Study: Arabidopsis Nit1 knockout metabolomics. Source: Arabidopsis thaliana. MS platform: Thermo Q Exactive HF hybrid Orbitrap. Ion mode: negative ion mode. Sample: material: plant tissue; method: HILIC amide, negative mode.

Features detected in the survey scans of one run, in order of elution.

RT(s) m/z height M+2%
338 489.152 1.6e6 -
338 228.000 8.1e5 -
338 145.013 7.9e5 -
338 405.177 7.2e5 -
338 187.860 6.5e5 -
338 209.066 5.7e5 -
338 189.857 4.6e5 -
338 116.927 3.8e5 -
338 387.166 3.7e5 -
339 115.002 6.0e5 -
339 408.043 4.3e5 -
339 565.193 3.5e5 -
339 451.219 3.2e5 -
340 544.168 5.1e6 6
340 508.099 2.4e6 9
340 133.050 9.0e5 -
340 498.162 7.8e5 -
340 256.020 5.8e5 13
340 192.033 3.5e5 -
340 510.075 3.4e5 -
341 365.124 7.5e5 -
341 135.011 5.1e5 -
341 225.113 5.1e5 -
341 427.198 4.2e5 -
341 325.078 3.6e5 -
341 129.018 2.9e6 -
341 191.019 2.6e6 -
341 457.208 2.3e6 4
341 411.203 1.6e6 4
341 473.203 1.2e6 -
341 464.279 1.1e6 -
341 206.049 1.0e6 -
341 407.110 9.5e5 -
341 221.066 8.0e5 -
341 101.023 8.0e5 -
341 309.062 7.8e5 -
341 161.045 5.9e5 -
341 595.205 4.3e5 -
341 344.027 3.5e5 -
342 306.962 4.2e6 13
342 401.109 9.3e5 -
342 518.189 6.2e5 -
342 267.072 5.4e5 -
342 205.123 3.4e5 -
342 187.860 1.2e6 -
342 189.857 6.8e5 -
342 160.841 5.0e5 -
342 162.838 4.8e5 -
344 223.028 5.6e5 -
345 105.011 5.1e6 -
345 105.014 2.8e6 -
345 178.036 1.3e6 -
345 320.959 1.1e6 -
345 194.927 9.3e5 -
345 518.013 8.1e5 -
345 241.002 8.0e5 -
345 105.262 7.1e5 -
345 74.989 7.1e5 -
345 105.510 7.1e5 -
345 409.724 5.3e5 -
345 430.763 5.1e5 -
345 95.949 4.9e5 -
345 98.955 4.8e5 -
345 105.513 4.2e5 -
345 74.990 4.0e5 -
345 105.264 3.6e5 -
345 207.051 3.3e5 -
345 424.038 2.5e6 -
345 452.019 9.3e5 -
345 95.951 9.0e5 -
345 134.894 4.7e5 -
345 195.810 3.5e5 -
345 197.807 3.4e5 -
345 100.932 7.6e5 -
346 187.860 9.9e5 -
346 214.880 6.6e5 -
346 189.857 5.6e5 -
346 89.023 5.3e5 -
346 241.899 3.9e5 -
346 162.838 3.8e5 -
346 129.018 3.4e6 -
346 593.152 4.8e5 -
347 91.002 2.0e6 -
347 133.050 1.8e6 -
347 623.163 1.2e6 -
347 195.029 5.8e5 -
348 173.008 4.5e6 -
348 236.005 3.8e6 2
348 223.025 3.7e6 -
348 99.008 3.2e6 -
348 831.505 2.2e6 -
348 833.520 1.8e6 13
348 96.959 1.3e6 -
348 371.135 1.3e6 -
348 112.987 1.3e6 -
348 429.177 7.0e5 -
348 101.023 6.7e5 -
348 147.065 6.5e5 -
348 175.060 5.6e5 -
348 181.017 5.0e5 -
348 237.025 4.8e5 -
348 325.078 4.8e5 -
348 179.038 3.9e5 -
348 103.002 3.8e5 -
348 83.013 3.6e5 -
348 629.263 4.8e5 -
348 448.110 4.4e5 -
349 431.120 3.5e6 3
349 385.114 2.8e6 3
349 133.050 1.3e6 -
349 487.125 1.3e6 -
349 91.002 2.0e6 -
349 132.867 5.5e5 -
349 203.013 4.8e5 -
350 185.031 8.2e5 -
350 85.028 6.8e5 -
350 101.023 6.7e5 -
350 473.203 5.2e5 -
350 221.118 4.0e5 -
350 498.162 3.6e6 5
350 365.124 3.6e6 -
350 544.168 3.4e6 5
350 129.018 3.3e6 -
350 310.094 1.4e6 -
350 561.158 1.3e6 5
350 89.023 8.3e5 -
350 175.024 6.9e5 -
350 228.037 6.4e5 -
350 535.146 4.7e5 -
350 534.139 4.4e5 -
350 347.026 4.0e5 -
350 112.984 3.6e5 -
350 214.880 3.5e5 -
350 594.151 3.5e5 -
351 212.075 3.6e6 5
351 99.008 2.0e6 -
352 151.060 4.9e6 1
352 94.980 2.1e6 -
352 197.066 1.7e6 -
352 287.008 1.5e6 5
352 149.023 5.2e5 -
352 85.028 5.0e5 -
352 179.055 9.2e5 -
352 223.097 3.6e5 -
353 132.867 7.3e5 -
353 435.061 5.9e5 -
353 134.864 4.1e5 -
353 197.056 3.2e5 -
353 460.132 1.6e6 7
354 191.019 3.7e6 -
354 121.028 1.4e6 -
354 406.031 7.7e5 -
354 122.975 3.6e5 -
355 593.152 3.6e6 9
355 231.932 7.7e5 -
355 208.029 5.1e5 -
355 533.167 4.8e5 -
355 342.080 1.6e6 -
355 339.041 8.6e5 -
355 519.100 7.5e5 -
355 494.083 4.4e5 -
355 701.135 4.3e5 -
355 223.044 4.1e5 -
356 346.832 4.3e5 -
356 331.570 3.8e5 -
357 164.047 3.2e6 -
357 84.769 3.0e6 -
357 71.013 3.0e6 -
357 115.002 3.0e6 -
357 208.037 2.8e6 -
357 121.028 2.5e6 -
357 321.062 2.1e6 -
357 75.462 1.3e6 -
357 337.151 9.3e5 -
357 207.030 8.9e5 -
357 163.039 8.3e5 -
357 179.071 6.2e5 -
357 75.463 5.7e5 -
357 337.364 5.2e5 -
357 85.020 4.9e5 -
357 169.788 4.1e5 -
357 135.044 3.9e5 -
357 331.577 3.5e5 -
358 84.768 4.0e6 -
358 438.998 1.5e6 -
358 193.014 1.2e6 -
358 371.135 1.1e6 -
358 85.019 6.7e5 -
358 75.573 4.1e5 -
358 283.086 7.7e5 -
358 71.011 5.9e5 -
358 513.089 4.0e5 -
358 817.146 1.3e6 -
358 98.955 1.1e6 -
358 196.923 6.8e5 -
358 119.269 6.4e5 -
358 575.033 5.3e5 -
359 557.022 1.3e6 -
359 119.266 1.3e6 -
359 310.093 7.4e5 -
360 241.002 2.1e6 -
360 225.865 1.1e6 -
360 379.943 9.7e5 -
360 80.964 9.2e5 -
360 320.959 8.1e5 -
360 146.904 7.0e5 -
360 228.857 4.3e5 -
360 258.062 8.4e5 -
360 545.022 5.2e5 -
360 563.102 4.4e5 -
360 285.001 3.6e5 -
361 527.011 2.6e6 15
361 111.763 2.1e6 -
361 91.002 1.8e6 -
361 369.083 1.2e6 -
361 111.766 1.1e6 -
361 895.118 6.9e5 -
361 787.136 5.0e5 -
361 95.951 3.9e5 -
361 815.159 3.6e5 -
361 353.172 3.5e5 -
361 205.044 3.4e5 -
361 112.014 3.3e5 -
361 372.043 8.9e5 -
361 293.070 4.5e5 -
362 496.079 2.1e6 -
362 99.008 1.2e6 -
362 100.932 7.0e5 -
362 101.507 6.3e5 -
362 485.988 5.8e5 -
362 223.056 4.4e5 -
363 91.002 1.9e6 -
363 129.018 2.5e6 -
363 99.008 1.6e6 -
364 191.019 3.0e6 -
364 439.161 2.1e6 4
364 535.146 5.2e5 -
364 85.028 4.3e5 -
364 132.867 3.9e5 -
365 323.089 1.9e6 -
365 139.998 1.1e6 -
365 89.023 5.6e5 -
365 339.092 5.2e5 -
365 133.050 1.2e6 -
365 469.139 6.1e5 -
365 181.017 4.1e5 -
365 214.880 3.2e5 -
366 91.002 1.9e6 -
366 100.932 5.5e5 -
366 463.173 5.4e5 -
366 129.018 2.3e6 -
366 99.008 1.9e6 -
366 161.008 5.1e5 -
366 361.115 5.1e5 -
366 353.172 4.9e5 -
366 416.122 4.5e5 -
367 418.085 2.1e6 8
367 659.124 1.6e6 12
367 463.049 1.1e6 -
367 267.074 5.7e5 -
367 145.013 5.1e5 -
367 132.867 4.4e5 -
368 91.002 1.9e6 -
368 111.008 1.0e6 -
368 236.056 6.4e5 -
368 514.157 4.2e5 -
368 217.130 4.1e5 -
369 473.203 3.2e5 -
369 173.008 3.9e6 2
369 236.005 3.4e6 2
369 142.998 2.8e6 -
369 99.008 1.9e6 -
369 345.109 1.2e6 -
369 325.078 8.9e5 -
369 89.023 5.6e5 -
369 356.084 5.4e5 -
369 347.026 5.2e5 -
369 132.867 4.9e5 -
369 85.028 4.5e5 -
369 175.024 3.8e5 -
369 224.005 3.3e5 -
369 124.983 3.2e5 -
370 500.157 3.4e6 5
370 133.050 2.0e6 -
370 446.116 9.2e5 -
370 549.087 7.4e5 11
370 242.015 3.8e5 -
370 495.076 1.0e6 -
370 355.104 7.8e5 -
371 99.008 1.6e6 -
371 339.109 9.5e5 -
371 481.174 6.9e5 -
371 695.215 3.3e5 -
372 411.088 8.2e5 -
372 223.025 1.5e6 -
372 376.075 3.3e5 -
372 293.975 2.2e6 -
372 217.035 1.1e6 -
372 357.120 9.7e5 -
372 388.084 8.1e5 -
372 96.519 4.6e5 -
372 375.116 3.8e5 -
373 194.032 5.0e6 -
373 550.161 3.7e6 -
373 368.066 9.5e5 -
373 81.952 8.3e5 -
374 93.972 1.6e6 -
374 197.393 3.3e6 -
374 533.145 2.7e6 -
374 80.964 1.2e6 -
374 106.980 1.1e6 -
375 79.955 4.8e6 -
375 97.276 3.4e6 -
375 190.788 3.4e6 -
375 97.278 1.8e6 -
375 196.339 8.4e5 -
375 191.798 6.1e5 -
375 528.176 5.8e5 -
375 194.795 2.1e6 -
375 122.975 1.2e6 -
375 193.307 2.2e6 -
377 365.124 9.8e5 -
378 432.155 3.2e6 -
378 100.932 1.1e6 -
378 129.018 1.1e6 -
378 535.132 7.1e5 -
378 300.094 5.9e5 -
378 565.159 5.1e5 -
378 96.519 4.7e5 -
379 374.113 4.4e6 -
379 223.025 1.9e6 -
379 666.245 1.6e6 -
379 374.077 1.5e6 32
379 506.120 1.1e6 -
379 427.062 1.0e6 -
379 473.203 7.6e5 -
379 384.061 5.6e5 -
379 111.008 4.7e5 -
379 262.037 4.0e5 -
379 115.920 3.2e5 -
379 128.034 5.1e6 -
379 411.088 1.6e6 -
379 340.076 1.3e6 -
379 231.932 8.6e5 -
379 531.100 6.5e5 -
379 615.247 5.5e5 -
379 200.056 4.9e5 -
379 197.395 4.8e5 -
379 404.087 4.5e5 -
379 430.086 3.6e5 -
379 810.305 3.3e5 -
379 523.161 4.1e6 -
379 91.002 1.8e6 -
379 133.050 1.3e6 -
379 129.018 1.1e6 -
379 224.064 4.9e5 -
379 242.052 4.6e5 -
380 213.078 4.2e5 -
380 693.220 7.9e5 -
380 544.168 5.9e5 -
381 663.209 3.3e6 11
381 514.157 1.8e6 -
381 468.151 7.4e5 -
381 99.008 5.9e5 -
381 89.023 3.6e5 -
382 212.075 3.1e6 -
382 71.012 3.6e5 -
382 666.245 1.1e6 -
382 356.102 1.0e6 7
382 427.198 1.0e6 -
382 179.056 3.2e5 -
383 99.044 7.6e5 -
383 139.984 3.8e5 -
383 682.240 4.4e5 -
384 475.219 7.6e5 -
384 481.060 5.7e5 -
384 668.261 4.1e5 -
384 617.263 2.8e6 8
384 812.321 1.3e6 17
384 101.023 6.3e5 -
385 91.002 2.0e6 -
385 528.176 9.4e5 -
385 145.991 8.2e5 -
385 353.109 3.7e5 -
385 396.115 3.3e5 -
385 335.135 1.3e6 -
385 223.097 8.3e5 -
385 179.107 4.6e5 -
385 423.095 1.6e6 -
385 99.044 1.1e6 -
385 258.062 9.1e5 -
385 89.023 4.4e5 -
385 166.017 3.8e5 -
385 145.013 3.8e5 -
386 609.147 8.1e5 -
386 804.205 7.4e5 16
386 100.003 5.2e5 -
386 228.037 6.8e5 -
386 327.130 4.4e5 -
386 323.135 4.2e5 -
